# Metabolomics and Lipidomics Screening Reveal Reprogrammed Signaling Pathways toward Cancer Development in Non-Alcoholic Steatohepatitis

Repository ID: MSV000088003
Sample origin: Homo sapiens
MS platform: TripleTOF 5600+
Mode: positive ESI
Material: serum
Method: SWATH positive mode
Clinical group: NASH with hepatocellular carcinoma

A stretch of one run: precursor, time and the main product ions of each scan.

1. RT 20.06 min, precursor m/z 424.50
mass <- c(223.165, 261.126, 331.265, 345.277, 355.260, 373.273, 387.323, 389.339, 391.286, 397.297, 400.346, 403.333, 405.336, 406.265, 407.320, 409.306, 411.320, 413.261, 413.340, 414.342, 419.313, 421.325)
height <- c(80, 34, 37, 48, 54, 77, 36, 59, 62, 31, 31, 77, 53, 39, 33, 32, 43, 31, 100, 31, 48, 39)

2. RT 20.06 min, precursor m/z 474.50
mass <- c(279.228, 341.017, 403.351, 409.309, 411.321, 413.340, 427.318, 429.336, 430.337, 431.351, 432.350, 445.115, 445.328, 447.343, 448.342, 449.360, 459.298, 461.321, 463.338, 465.351, 466.332, 467.350)
height <- c(28, 29, 49, 26, 45, 46, 37, 84, 27, 62, 28, 35, 62, 100, 42, 78, 37, 32, 71, 76, 81, 52)

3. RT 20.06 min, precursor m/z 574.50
mass <- c(279.232, 479.402, 496.421, 517.360, 533.385, 550.380, 550.630, 551.391, 552.403, 553.381, 556.440, 557.366, 557.452, 559.387, 559.467, 561.408, 562.333, 562.404, 563.337, 567.335, 571.338, 572.341)
height <- c(35, 40, 80, 42, 31, 77, 72, 100, 51, 58, 41, 46, 31, 31, 83, 77, 47, 43, 57, 88, 65, 33)

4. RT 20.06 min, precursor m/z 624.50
mass <- c(133.087, 184.074, 221.084, 355.072, 356.072, 459.280, 540.451, 600.465, 601.470, 605.384, 610.183, 611.187, 611.348, 612.183, 613.187, 615.431, 616.182, 617.426, 618.465, 619.454, 621.401, 622.413)
height <- c(28, 20, 27, 67, 34, 29, 39, 42, 23, 46, 100, 69, 28, 49, 23, 61, 31, 26, 22, 39, 84, 36)

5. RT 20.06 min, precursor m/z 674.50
mass <- c(184.073, 185.076, 429.087, 616.187, 650.444, 653.434, 654.443, 655.387, 656.496, 658.380, 658.494, 659.382, 661.406, 663.415, 664.441, 665.423, 666.439, 667.459, 669.406, 670.466, 671.463, 672.471)
height <- c(100, 9, 13, 7, 8, 33, 18, 17, 10, 7, 7, 14, 27, 19, 12, 56, 21, 8, 7, 16, 14, 8)

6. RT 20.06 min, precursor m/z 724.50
mass <- c(184.072, 547.329, 654.414, 701.396, 702.400, 705.513, 706.438, 707.308, 708.453, 709.444, 710.462, 711.459, 712.439, 713.354, 713.500, 714.498, 715.494, 716.515, 718.546, 720.447, 721.589, 722.508)
height <- c(31, 12, 18, 9, 11, 8, 13, 9, 14, 68, 26, 26, 14, 12, 100, 45, 26, 25, 11, 9, 12, 16)

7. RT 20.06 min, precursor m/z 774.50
mass <- c(184.072, 307.265, 429.088, 753.473, 754.489, 754.552, 755.523, 756.475, 758.226, 759.230, 760.225, 760.495, 760.562, 761.215, 761.461, 764.498, 765.463, 767.471, 767.547, 768.492, 769.482, 772.524)
height <- c(73, 33, 28, 82, 60, 46, 30, 31, 100, 65, 48, 44, 55, 36, 44, 56, 36, 27, 36, 46, 45, 36)

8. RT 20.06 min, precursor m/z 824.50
mass <- c(184.073, 568.525, 800.565, 801.508, 803.532, 804.027, 804.551, 805.033, 805.588, 808.523, 809.478, 809.565, 810.555, 811.518, 812.544, 813.509, 814.497, 815.516, 819.550, 820.599, 821.402, 821.595)
height <- c(27, 33, 48, 31, 33, 31, 24, 27, 38, 33, 39, 26, 81, 71, 45, 34, 39, 24, 30, 100, 39, 70)

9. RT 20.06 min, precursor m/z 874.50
mass <- c(485.282, 660.412, 852.519, 853.619, 855.546, 856.565, 857.485, 859.000, 859.621, 861.449, 862.059, 862.358, 863.545, 864.623, 865.002, 865.592, 867.467, 868.543, 869.577, 870.056, 870.554, 871.583)
height <- c(26, 27, 56, 41, 76, 33, 54, 44, 31, 34, 38, 27, 27, 100, 33, 34, 30, 53, 44, 33, 40, 38)

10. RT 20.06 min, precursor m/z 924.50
mass <- c(485.318, 532.361, 713.501, 901.490, 902.538, 905.479, 906.278, 906.694, 907.489, 907.682, 908.669, 909.260, 911.629, 912.605, 914.099, 916.532, 916.605, 918.493, 920.652, 921.490, 922.006, 922.626)
height <- c(37, 33, 34, 47, 100, 67, 62, 58, 47, 51, 65, 38, 42, 49, 33, 36, 54, 51, 33, 47, 79, 72)

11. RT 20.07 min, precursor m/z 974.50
mass <- c(530.370, 752.372, 950.829, 951.503, 952.642, 953.601, 954.468, 955.559, 957.568, 958.139, 959.523, 960.603, 962.928, 964.884, 965.441, 966.551, 966.688, 966.771, 967.537, 969.556, 970.607, 971.569)
height <- c(37, 35, 39, 42, 70, 50, 41, 56, 56, 56, 47, 47, 76, 35, 39, 35, 45, 35, 37, 55, 100, 51)

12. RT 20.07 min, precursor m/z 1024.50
mass <- c(543.270, 546.337, 547.346, 562.326, 563.262, 565.266, 591.231, 1004.511, 1004.601, 1008.620, 1010.718, 1011.609, 1011.701, 1013.067, 1013.607, 1014.598, 1015.582, 1016.540, 1017.601, 1017.700, 1022.583, 1022.691)
height <- c(60, 100, 54, 46, 74, 51, 69, 56, 62, 45, 57, 71, 73, 56, 45, 71, 45, 62, 62, 51, 45, 51)

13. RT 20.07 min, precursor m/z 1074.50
mass <- c(546.336, 548.342, 1042.532, 1051.646, 1054.626, 1055.485, 1055.678, 1056.664, 1058.276, 1058.897, 1059.752, 1060.509, 1062.825, 1063.634, 1064.650, 1067.369, 1068.369, 1068.595, 1069.615, 1070.531, 1071.694, 1072.751)
height <- c(25, 31, 30, 44, 41, 37, 31, 24, 31, 27, 31, 38, 27, 24, 31, 27, 35, 43, 100, 33, 31, 24)

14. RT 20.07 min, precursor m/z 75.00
mass <- c(51.024, 52.029, 53.002, 53.039, 58.026, 58.065, 59.050, 60.052, 61.030, 69.045, 70.065, 72.049, 72.080)
height <- c(5, 3, 16, 6, 7, 5, 100, 7, 18, 14, 6, 3, 5)

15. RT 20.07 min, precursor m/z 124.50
mass <- c(57.069, 58.064, 59.048, 59.071, 65.038, 67.053, 72.080, 73.064, 77.038, 79.053, 91.054, 93.032, 93.058, 100.076, 104.056, 107.072, 108.080, 114.089, 118.086, 119.088, 121.028, 122.097)
height <- c(10, 37, 42, 17, 40, 11, 21, 37, 16, 14, 17, 14, 16, 12, 9, 16, 17, 8, 100, 10, 37, 21)

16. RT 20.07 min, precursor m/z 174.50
mass <- c(59.048, 65.038, 73.065, 79.054, 91.052, 93.064, 102.090, 105.069, 121.026, 130.066, 133.067, 135.043, 135.103, 143.077, 149.022, 158.097, 158.153, 159.159, 161.102, 162.117, 163.126, 167.108)
height <- c(11, 12, 19, 14, 14, 15, 22, 12, 14, 14, 12, 30, 15, 11, 62, 21, 100, 11, 12, 24, 15, 13)

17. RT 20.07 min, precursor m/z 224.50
mass <- c(91.052, 93.068, 107.085, 119.084, 121.027, 131.084, 147.116, 149.021, 150.026, 159.065, 169.095, 173.082, 175.147, 177.053, 177.122, 205.158, 206.159, 207.165, 217.107, 219.173, 220.184, 222.115)
height <- c(14, 16, 16, 14, 18, 16, 13, 98, 14, 31, 16, 15, 15, 17, 13, 100, 17, 14, 19, 21, 26, 18)

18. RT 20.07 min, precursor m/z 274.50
mass <- c(57.070, 121.030, 149.023, 150.027, 205.087, 256.300, 270.279)
height <- c(3, 3, 100, 10, 7, 7, 4)

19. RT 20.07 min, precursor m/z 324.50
mass <- c(124.981, 147.080, 153.013, 197.928, 211.207, 259.212, 277.215, 281.249, 282.249, 285.241, 293.869, 299.259, 300.355, 301.140, 303.249, 304.300, 307.249, 309.243, 314.347, 317.116, 321.241, 321.905)
height <- c(17, 26, 17, 100, 18, 15, 43, 61, 17, 40, 20, 25, 22, 32, 19, 38, 18, 53, 16, 36, 39, 43)

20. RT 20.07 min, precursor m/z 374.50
mass <- c(96.951, 124.982, 147.072, 149.024, 153.015, 199.926, 201.924, 267.000, 319.265, 323.898, 331.265, 332.269, 333.275, 343.267, 349.274, 351.929, 353.933, 355.068, 355.268, 361.276, 365.281, 371.309)
height <- c(42, 32, 22, 93, 21, 100, 34, 18, 24, 19, 56, 21, 19, 35, 23, 34, 19, 19, 21, 43, 19, 19)

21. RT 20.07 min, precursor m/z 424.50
mass <- c(149.023, 223.167, 331.264, 345.278, 355.266, 373.272, 387.316, 389.332, 391.287, 397.290, 401.329, 403.347, 405.327, 406.270, 407.302, 408.309, 409.303, 411.328, 413.272, 413.337, 414.340, 421.332)
height <- c(35, 60, 39, 33, 48, 42, 37, 67, 64, 34, 43, 63, 35, 37, 31, 33, 46, 46, 41, 100, 40, 45)

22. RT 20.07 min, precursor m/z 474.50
mass <- c(279.231, 341.015, 387.320, 401.334, 403.344, 411.325, 413.340, 429.336, 430.336, 431.353, 432.353, 445.118, 445.333, 446.337, 447.348, 448.347, 449.362, 450.364, 463.339, 465.354, 466.330, 467.337)
height <- c(23, 23, 27, 31, 45, 48, 49, 93, 26, 66, 27, 37, 49, 25, 100, 43, 64, 25, 63, 77, 69, 53)

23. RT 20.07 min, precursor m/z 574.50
mass <- c(415.257, 496.425, 517.354, 550.389, 550.627, 551.382, 551.629, 552.389, 555.354, 556.437, 557.365, 559.398, 559.470, 561.312, 561.410, 561.491, 562.324, 562.414, 565.340, 567.334, 569.321, 571.341)
height <- c(31, 42, 38, 46, 62, 100, 28, 41, 33, 46, 45, 36, 51, 35, 73, 31, 58, 28, 44, 83, 28, 60)

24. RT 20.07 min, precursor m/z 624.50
mass <- c(133.087, 355.072, 356.070, 459.280, 540.446, 541.457, 561.384, 587.442, 600.464, 601.471, 603.428, 610.186, 611.185, 612.187, 613.190, 613.426, 615.410, 616.182, 617.447, 619.486, 621.402, 622.407)
height <- c(17, 66, 20, 27, 42, 17, 21, 17, 43, 27, 18, 100, 75, 48, 26, 16, 60, 19, 33, 19, 65, 22)

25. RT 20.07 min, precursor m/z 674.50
mass <- c(184.072, 429.090, 503.302, 650.442, 653.435, 654.442, 655.387, 656.403, 656.490, 657.497, 658.477, 659.377, 661.411, 663.420, 664.427, 665.423, 666.432, 667.423, 668.411, 670.466, 671.461, 672.472)
height <- c(100, 12, 10, 9, 36, 28, 14, 13, 9, 9, 11, 11, 23, 15, 10, 70, 26, 16, 12, 13, 11, 10)

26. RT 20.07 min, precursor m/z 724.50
mass <- c(184.072, 547.324, 654.421, 701.254, 703.390, 704.476, 705.437, 707.443, 708.468, 709.449, 710.453, 711.475, 712.464, 713.504, 714.507, 715.495, 716.509, 717.548, 718.485, 719.413, 721.472, 722.506)
height <- c(27, 10, 19, 9, 10, 15, 15, 13, 10, 80, 30, 21, 11, 100, 58, 20, 21, 22, 10, 10, 18, 22)

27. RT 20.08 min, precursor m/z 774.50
mass <- c(184.074, 307.265, 698.525, 752.527, 753.486, 755.493, 756.464, 758.223, 758.582, 759.227, 759.492, 760.226, 760.536, 761.442, 761.556, 762.536, 764.423, 766.524, 767.505, 768.486, 769.520, 771.509)
height <- c(51, 21, 21, 30, 100, 28, 24, 58, 28, 51, 53, 40, 63, 28, 33, 23, 22, 37, 68, 59, 30, 22)

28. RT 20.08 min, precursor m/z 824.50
mass <- c(184.073, 550.524, 800.593, 801.479, 803.557, 803.648, 804.564, 805.573, 807.485, 810.560, 811.528, 812.520, 812.614, 813.574, 815.547, 816.573, 817.619, 820.612, 821.432, 821.540, 821.611, 822.579)
height <- c(27, 34, 47, 41, 67, 30, 77, 37, 28, 50, 62, 33, 25, 40, 40, 33, 38, 100, 25, 34, 27, 27)

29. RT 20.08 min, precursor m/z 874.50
mass <- c(599.508, 602.481, 624.491, 850.573, 851.511, 853.416, 853.987, 855.500, 856.529, 857.494, 857.579, 858.542, 861.498, 861.570, 861.656, 864.617, 865.458, 868.505, 869.570, 870.062, 870.568, 871.604)
height <- c(34, 31, 37, 32, 41, 57, 43, 32, 43, 46, 39, 100, 32, 30, 38, 54, 34, 42, 47, 31, 81, 48)

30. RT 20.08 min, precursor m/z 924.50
mass <- c(497.289, 503.316, 546.336, 738.365, 901.078, 901.587, 902.632, 903.557, 905.532, 906.661, 907.291, 907.686, 908.274, 908.618, 909.243, 910.552, 913.484, 913.602, 914.577, 917.550, 919.526, 922.024)
height <- c(31, 33, 34, 32, 47, 37, 30, 50, 47, 100, 34, 54, 39, 57, 37, 31, 58, 53, 66, 47, 34, 82)

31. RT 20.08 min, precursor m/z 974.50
mass <- c(298.343, 503.321, 525.296, 546.346, 548.362, 549.354, 951.529, 951.602, 952.617, 955.538, 956.145, 956.585, 958.525, 959.560, 961.613, 965.618, 966.691, 967.630, 968.023, 968.632, 970.618, 971.445)
height <- c(57, 36, 34, 43, 38, 33, 33, 50, 33, 48, 42, 83, 94, 62, 35, 40, 46, 48, 38, 100, 54, 54)

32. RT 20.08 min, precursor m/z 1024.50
mass <- c(542.253, 546.340, 548.345, 549.333, 563.202, 573.312, 998.931, 1001.477, 1001.585, 1003.543, 1005.190, 1006.908, 1007.218, 1009.600, 1010.659, 1011.622, 1012.635, 1016.605, 1017.636, 1021.570, 1022.652, 1022.922)
height <- c(50, 63, 82, 46, 76, 60, 56, 45, 68, 100, 51, 62, 68, 43, 49, 60, 57, 74, 49, 91, 43, 46)

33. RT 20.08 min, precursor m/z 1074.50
mass <- c(546.364, 577.392, 713.518, 1038.421, 1051.432, 1051.583, 1052.676, 1053.498, 1053.692, 1055.538, 1055.953, 1056.619, 1056.756, 1057.659, 1063.665, 1065.574, 1066.579, 1066.706, 1068.685, 1070.823, 1071.601, 1072.624)
height <- c(76, 41, 46, 43, 80, 49, 49, 74, 37, 55, 47, 43, 74, 62, 100, 37, 50, 47, 47, 50, 81, 40)

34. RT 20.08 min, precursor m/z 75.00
mass <- c(53.002, 53.038, 55.055, 58.028, 59.049, 60.051, 60.081, 61.031, 69.044, 70.067)
height <- c(12, 8, 4, 6, 100, 9, 5, 5, 23, 8)

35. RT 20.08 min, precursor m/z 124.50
mass <- c(55.054, 58.064, 59.048, 59.070, 60.046, 65.038, 67.053, 72.079, 73.064, 77.038, 78.035, 91.053, 93.056, 107.074, 108.081, 109.011, 115.051, 118.085, 120.037, 120.079, 121.026, 122.093)
height <- c(11, 56, 58, 19, 11, 38, 10, 16, 36, 18, 11, 18, 12, 22, 22, 10, 12, 100, 10, 11, 39, 21)

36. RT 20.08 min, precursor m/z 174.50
mass <- c(55.054, 57.068, 59.048, 65.037, 73.063, 77.037, 91.054, 102.089, 105.069, 107.047, 121.028, 135.045, 135.099, 149.024, 150.028, 156.079, 157.087, 158.097, 158.154, 159.085, 163.040, 163.123)
height <- c(12, 13, 19, 16, 31, 16, 18, 18, 17, 16, 14, 16, 31, 49, 16, 15, 15, 17, 100, 16, 19, 14)

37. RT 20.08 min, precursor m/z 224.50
mass <- c(91.055, 119.086, 121.027, 129.072, 131.088, 133.099, 135.114, 143.087, 145.103, 149.023, 159.065, 163.146, 177.054, 177.130, 205.159, 206.164, 207.167, 214.088, 217.102, 219.172, 220.182, 222.116)
height <- c(18, 15, 16, 16, 14, 21, 14, 13, 16, 100, 28, 18, 13, 19, 84, 21, 18, 21, 16, 14, 40, 18)

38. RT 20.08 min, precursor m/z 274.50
mass <- c(57.070, 121.029, 149.024, 150.028, 205.086, 256.303, 270.285)
height <- c(4, 3, 100, 11, 6, 4, 4)

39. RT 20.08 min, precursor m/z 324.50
mass <- c(96.951, 133.100, 147.081, 197.929, 277.219, 281.250, 282.251, 285.243, 287.204, 293.872, 299.259, 300.354, 301.144, 304.304, 305.249, 309.244, 310.249, 316.214, 317.117, 318.125, 321.241, 321.899)
height <- c(20, 21, 23, 100, 38, 74, 22, 25, 15, 17, 26, 17, 23, 33, 21, 39, 17, 18, 42, 17, 54, 23)

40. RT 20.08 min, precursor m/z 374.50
mass <- c(96.950, 124.982, 129.053, 149.022, 153.013, 167.032, 197.926, 199.924, 201.919, 319.260, 323.897, 331.265, 337.263, 343.261, 347.264, 351.933, 353.931, 355.073, 355.269, 361.278, 365.215, 370.299)
height <- c(37, 31, 24, 93, 24, 23, 24, 100, 28, 28, 26, 59, 22, 43, 34, 49, 24, 29, 32, 36, 25, 23)

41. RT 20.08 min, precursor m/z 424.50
mass <- c(223.167, 261.125, 279.229, 331.260, 345.275, 355.261, 371.301, 373.275, 377.335, 385.310, 387.325, 389.336, 391.282, 393.304, 401.272, 403.338, 411.318, 413.271, 413.337, 414.336, 419.313, 421.328)
height <- c(73, 32, 36, 50, 43, 43, 38, 53, 35, 32, 32, 59, 40, 32, 40, 76, 36, 44, 100, 40, 44, 42)

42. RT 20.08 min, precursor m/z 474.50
mass <- c(341.018, 403.349, 405.338, 411.326, 413.339, 427.321, 429.336, 430.339, 431.346, 432.352, 441.325, 445.118, 445.330, 447.347, 448.343, 449.360, 450.362, 461.326, 463.339, 465.356, 466.338, 467.347)
height <- c(30, 36, 25, 39, 44, 24, 90, 27, 55, 22, 21, 29, 38, 100, 33, 53, 23, 21, 53, 72, 59, 39)

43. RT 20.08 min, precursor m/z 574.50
mass <- c(133.086, 371.231, 496.417, 517.359, 550.382, 550.628, 551.381, 556.439, 557.387, 557.459, 559.396, 559.471, 560.480, 561.338, 561.402, 561.484, 562.329, 562.414, 563.340, 567.328, 569.328, 571.352)
height <- c(27, 24, 45, 37, 41, 46, 100, 40, 25, 29, 30, 58, 27, 24, 76, 25, 38, 30, 26, 46, 29, 47)

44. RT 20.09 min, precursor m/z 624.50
mass <- c(133.086, 355.071, 415.257, 459.286, 540.453, 600.473, 601.475, 605.417, 606.421, 609.455, 610.190, 611.189, 611.366, 612.183, 613.351, 615.437, 616.180, 616.441, 617.439, 619.459, 621.397, 622.401)
height <- c(26, 67, 26, 25, 43, 53, 38, 54, 24, 26, 95, 71, 26, 44, 22, 38, 45, 30, 49, 44, 100, 47)

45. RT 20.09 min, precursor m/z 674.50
mass <- c(184.072, 584.475, 651.437, 653.441, 654.445, 655.380, 655.452, 657.371, 658.491, 659.406, 661.411, 662.436, 663.424, 664.443, 665.424, 666.433, 667.444, 668.444, 669.419, 670.461, 671.469, 672.491)
height <- c(100, 14, 11, 36, 17, 8, 11, 13, 9, 10, 25, 11, 28, 14, 60, 23, 13, 8, 8, 10, 8, 11)

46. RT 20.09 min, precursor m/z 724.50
mass <- c(184.076, 654.426, 701.271, 702.533, 703.297, 703.399, 704.495, 705.396, 707.372, 708.490, 709.457, 710.464, 711.453, 713.503, 714.501, 715.413, 715.503, 716.506, 717.529, 718.554, 720.527, 722.518)
height <- c(23, 19, 13, 10, 10, 12, 15, 10, 11, 14, 70, 26, 17, 100, 25, 16, 16, 17, 12, 11, 10, 11)

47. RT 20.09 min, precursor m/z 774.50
mass <- c(184.073, 751.538, 752.499, 753.478, 754.488, 756.449, 757.457, 758.227, 758.493, 759.218, 759.573, 760.223, 760.559, 761.552, 763.425, 765.427, 766.546, 767.503, 768.486, 769.459, 769.582, 771.488)
height <- c(49, 32, 36, 100, 40, 40, 35, 70, 40, 53, 34, 39, 95, 59, 39, 56, 36, 48, 40, 53, 36, 39)

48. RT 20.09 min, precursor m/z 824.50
mass <- c(184.074, 548.357, 800.592, 802.441, 802.581, 803.529, 804.559, 806.618, 807.471, 808.531, 811.506, 812.527, 813.518, 813.575, 814.558, 815.630, 818.542, 819.540, 820.490, 820.600, 821.598, 822.563)
height <- c(39, 33, 40, 51, 40, 38, 58, 34, 44, 40, 53, 86, 37, 38, 37, 33, 34, 36, 40, 100, 80, 54)

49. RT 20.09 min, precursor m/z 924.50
mass <- c(752.314, 842.255, 901.609, 902.056, 902.591, 903.575, 904.490, 905.566, 906.677, 907.508, 907.615, 907.686, 909.344, 909.522, 909.674, 912.625, 913.575, 914.011, 914.596, 922.034, 922.482, 922.653)
height <- c(30, 36, 27, 31, 34, 54, 34, 30, 100, 31, 27, 34, 44, 34, 51, 38, 28, 28, 28, 46, 34, 31)

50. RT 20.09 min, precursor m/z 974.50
mass <- c(487.344, 505.326, 523.292, 525.291, 546.329, 548.348, 900.196, 951.606, 952.613, 957.577, 958.139, 958.588, 959.045, 959.493, 960.481, 961.619, 962.994, 964.569, 966.601, 966.706, 968.635, 969.620)
height <- c(35, 54, 46, 44, 47, 69, 36, 44, 44, 80, 67, 67, 59, 69, 40, 40, 40, 50, 60, 94, 100, 70)

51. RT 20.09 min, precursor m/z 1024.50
mass <- c(503.324, 532.370, 543.294, 546.324, 548.357, 577.400, 1000.574, 1001.610, 1004.630, 1005.959, 1006.574, 1007.623, 1008.687, 1010.693, 1011.433, 1011.592, 1012.706, 1014.560, 1015.692, 1016.585, 1022.935, 1024.498)
height <- c(47, 36, 45, 56, 55, 36, 47, 43, 57, 48, 50, 64, 100, 52, 67, 38, 64, 60, 91, 38, 36, 57)

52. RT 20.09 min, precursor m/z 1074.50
mass <- c(546.336, 589.357, 1051.489, 1052.659, 1052.893, 1053.601, 1053.855, 1053.980, 1056.562, 1058.754, 1062.488, 1062.604, 1062.884, 1064.208, 1064.662, 1065.660, 1066.271, 1066.660, 1067.513, 1068.451, 1068.855, 1070.846)
height <- c(69, 67, 53, 68, 64, 92, 57, 57, 86, 71, 86, 82, 64, 68, 57, 72, 57, 68, 75, 65, 79, 100)

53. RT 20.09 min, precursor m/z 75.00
mass <- c(51.023, 52.032, 53.000, 53.037, 55.056, 58.024, 59.048, 60.046, 60.081, 61.031, 67.049, 69.043, 70.063, 72.080, 73.066)
height <- c(4, 5, 13, 8, 5, 7, 100, 7, 5, 11, 4, 19, 10, 3, 5)

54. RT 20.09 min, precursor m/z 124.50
mass <- c(58.064, 59.048, 59.071, 65.038, 72.080, 73.063, 77.037, 79.053, 80.048, 91.052, 93.031, 93.057, 107.074, 108.077, 109.009, 114.089, 118.085, 119.044, 119.090, 121.028, 121.071, 122.096)
height <- c(80, 76, 26, 69, 31, 41, 23, 19, 15, 29, 18, 18, 17, 14, 18, 15, 100, 18, 14, 59, 13, 32)

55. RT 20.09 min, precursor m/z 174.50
mass <- c(59.050, 65.039, 73.064, 81.070, 91.056, 102.094, 105.072, 121.027, 131.081, 133.065, 135.044, 135.100, 149.024, 150.027, 157.090, 158.154, 159.155, 162.114, 163.039, 163.122, 170.101, 171.150)
height <- c(11, 12, 24, 12, 13, 11, 11, 12, 15, 11, 26, 20, 47, 11, 22, 100, 16, 11, 17, 14, 12, 15)

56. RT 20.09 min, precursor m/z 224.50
mass <- c(73.065, 77.039, 91.056, 93.071, 121.029, 129.071, 133.100, 135.117, 141.003, 143.084, 149.024, 155.074, 159.065, 161.132, 177.128, 203.146, 205.161, 206.160, 217.111, 219.177, 220.184, 222.116)
height <- c(14, 12, 14, 14, 12, 15, 14, 12, 13, 13, 100, 16, 18, 12, 25, 12, 84, 19, 16, 16, 32, 13)

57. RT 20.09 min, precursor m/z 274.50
mass <- c(57.069, 149.023, 150.027, 205.086, 256.300)
height <- c(3, 100, 9, 6, 5)

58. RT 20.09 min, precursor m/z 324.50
mass <- c(96.949, 112.894, 119.085, 124.980, 147.079, 197.926, 277.215, 278.218, 281.247, 282.254, 283.155, 285.240, 293.870, 299.256, 300.349, 301.143, 304.301, 309.243, 313.244, 317.113, 321.238, 321.899)
height <- c(18, 15, 18, 15, 26, 100, 40, 16, 88, 24, 15, 24, 24, 36, 30, 41, 30, 54, 15, 32, 50, 17)

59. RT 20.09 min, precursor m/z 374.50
mass <- c(124.981, 129.055, 149.024, 163.077, 199.926, 201.925, 295.871, 323.901, 331.266, 333.277, 343.268, 349.277, 351.929, 353.929, 355.074, 355.267, 357.261, 361.273, 365.160, 365.214, 369.303, 371.315)
height <- c(24, 22, 86, 26, 100, 38, 21, 25, 56, 28, 39, 41, 43, 23, 32, 27, 24, 37, 21, 26, 23, 29)

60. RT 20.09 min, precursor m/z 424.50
mass <- c(133.097, 223.168, 279.231, 331.264, 345.283, 355.268, 357.284, 373.275, 387.319, 389.342, 391.288, 401.319, 403.342, 405.334, 407.329, 409.322, 411.320, 413.273, 413.338, 414.343, 419.315, 421.330)
height <- c(28, 53, 28, 34, 29, 44, 31, 51, 29, 39, 55, 69, 73, 36, 33, 31, 49, 51, 100, 39, 33, 39)

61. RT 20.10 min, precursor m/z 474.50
mass <- c(315.231, 341.021, 401.336, 403.359, 411.328, 413.342, 427.322, 429.338, 430.341, 431.353, 432.352, 445.122, 445.334, 447.350, 448.349, 449.362, 450.368, 461.323, 463.344, 465.358, 466.341, 467.353)
height <- c(18, 25, 25, 41, 39, 36, 28, 74, 29, 50, 19, 28, 38, 100, 42, 47, 20, 22, 46, 68, 67, 33)

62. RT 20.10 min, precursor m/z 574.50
mass <- c(133.085, 279.233, 371.226, 415.252, 496.424, 517.361, 519.404, 550.386, 550.628, 551.383, 551.632, 552.393, 555.351, 556.444, 559.469, 561.406, 562.329, 562.404, 563.324, 567.324, 571.346, 572.344)
height <- c(28, 30, 34, 40, 33, 28, 24, 50, 60, 76, 24, 30, 29, 52, 59, 100, 44, 39, 24, 54, 42, 23)

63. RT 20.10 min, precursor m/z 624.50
mass <- c(355.070, 356.070, 357.068, 415.259, 540.443, 600.463, 601.472, 603.411, 605.405, 607.392, 610.182, 611.183, 611.358, 612.187, 615.376, 615.446, 616.175, 617.449, 619.285, 619.479, 621.398, 622.403)
height <- c(56, 20, 25, 22, 44, 64, 37, 30, 38, 21, 77, 56, 30, 51, 30, 27, 32, 20, 19, 21, 100, 44)
